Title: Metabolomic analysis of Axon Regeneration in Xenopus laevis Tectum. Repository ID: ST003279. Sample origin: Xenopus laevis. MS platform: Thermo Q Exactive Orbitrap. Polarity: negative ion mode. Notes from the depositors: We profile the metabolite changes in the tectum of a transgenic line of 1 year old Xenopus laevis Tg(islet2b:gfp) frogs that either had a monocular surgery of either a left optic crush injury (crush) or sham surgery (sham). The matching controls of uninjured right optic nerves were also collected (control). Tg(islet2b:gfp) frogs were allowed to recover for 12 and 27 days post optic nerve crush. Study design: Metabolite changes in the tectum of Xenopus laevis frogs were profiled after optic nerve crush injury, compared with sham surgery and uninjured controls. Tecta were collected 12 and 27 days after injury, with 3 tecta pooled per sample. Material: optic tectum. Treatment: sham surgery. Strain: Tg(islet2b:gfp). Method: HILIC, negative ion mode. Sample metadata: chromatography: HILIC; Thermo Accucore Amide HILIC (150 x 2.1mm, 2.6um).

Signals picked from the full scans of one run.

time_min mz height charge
13.79 194.9883 4.9e3 -
13.79 170.9435 4.8e3 -
13.79 166.8356 4.8e3 -
13.79 179.8413 4.7e3 -
13.79 330.9641 4.6e3 -
13.79 316.9482 4.4e3 -
13.79 236.0870 4.3e3 -
13.79 325.1846 4.0e3 -
13.79 437.6875 3.9e3 -
13.79 184.0191 3.4e3 -
13.79 238.9316 3.3e3 -
13.85 134.8641 4.1e4 -
13.85 162.8382 2.7e4 -
13.85 259.8165 1.6e4 -
13.85 148.0065 1.4e4 -
13.85 186.1032 9.6e3 1
13.85 135.9700 9.6e3 -
13.85 144.9226 9.5e3 -
13.85 123.9010 9.4e3 -
13.85 119.9459 9.2e3 -
13.85 164.8352 9.0e3 -
13.85 142.9089 8.5e3 -
13.85 200.1189 8.3e3 -
13.85 136.8610 8.2e3 -
13.85 182.0220 8.1e3 -
13.85 116.9275 8.1e3 -
13.85 136.8907 8.0e3 -
13.85 168.9119 6.0e3 -
13.85 256.8221 3.9e3 -
13.85 258.8192 3.7e3 -
13.85 153.8678 3.7e3 -
13.85 230.0071 3.6e3 -
13.85 231.9316 3.3e3 -
13.86 84.9499 1.7e4 -
13.88 128.9586 6.9e3 -
13.90 80.9736 4.2e4 -
13.95 188.8969 8.1e3 -
13.99 248.9606 6.8e3 -
13.99 221.8518 5.9e3 -
14.00 132.8669 6.7e4 -
14.00 193.8152 5.9e4 -
14.00 257.8194 4.6e4 -
14.00 255.8223 4.5e4 -
14.00 218.0933 4.3e4 1
14.00 235.0836 4.3e4 -
14.00 134.8937 3.6e4 -
14.00 205.8393 3.1e4 -
14.00 207.8364 3.1e4 -
14.00 160.8412 3.1e4 -
14.00 162.8383 2.9e4 -
14.00 134.8651 2.9e4 -
14.00 161.8415 2.1e4 -
14.00 188.8970 1.8e4 -
14.00 136.8622 1.8e4 -
14.00 162.8417 1.8e4 -
14.00 159.8444 1.8e4 -
14.00 259.8165 1.6e4 -
14.00 180.9725 1.6e4 -
14.00 381.1606 1.5e4 1
14.00 148.0065 1.5e4 -
14.00 421.2272 1.2e4 1
14.00 116.9275 1.2e4 -
14.00 144.9226 1.1e4 -
14.00 119.0339 1.1e4 -
14.00 182.0220 1.0e4 -
14.00 92.9268 9.6e3 -
14.00 167.9310 9.1e3 -
14.00 209.8335 9.0e3 -
14.00 214.1347 8.9e3 -
14.00 119.9459 8.0e3 -
14.00 164.8364 8.0e3 -
14.00 441.6818 7.9e3 -
14.00 439.6847 7.7e3 -
14.00 102.9557 7.6e3 -
14.00 166.9149 7.4e3 -
14.00 167.8360 7.2e3 -
14.00 116.0029 6.7e3 -
14.00 166.8343 6.5e3 -
14.00 136.8610 6.2e3 -
14.00 94.9239 6.0e3 -
14.00 168.9119 5.9e3 -
14.00 129.9748 5.9e3 -
14.00 250.1118 5.3e3 -
14.00 166.8359 5.2e3 -
14.00 117.9999 5.1e3 -
14.00 173.0844 5.1e3 -
14.00 236.0960 5.1e3 -
14.00 211.9732 5.0e3 -
14.00 177.8442 4.7e3 -
14.00 108.9009 4.7e3 -
14.00 121.9430 4.5e3 -
14.00 118.9297 4.5e3 -
14.00 222.0801 4.2e3 -
14.00 153.8678 4.2e3 -
14.00 443.6787 4.2e3 -
14.00 196.9466 4.1e3 -
14.00 231.9316 4.1e3 -
14.00 169.9281 3.9e3 -
14.00 135.8938 3.8e3 -
14.00 115.9196 3.8e3 -
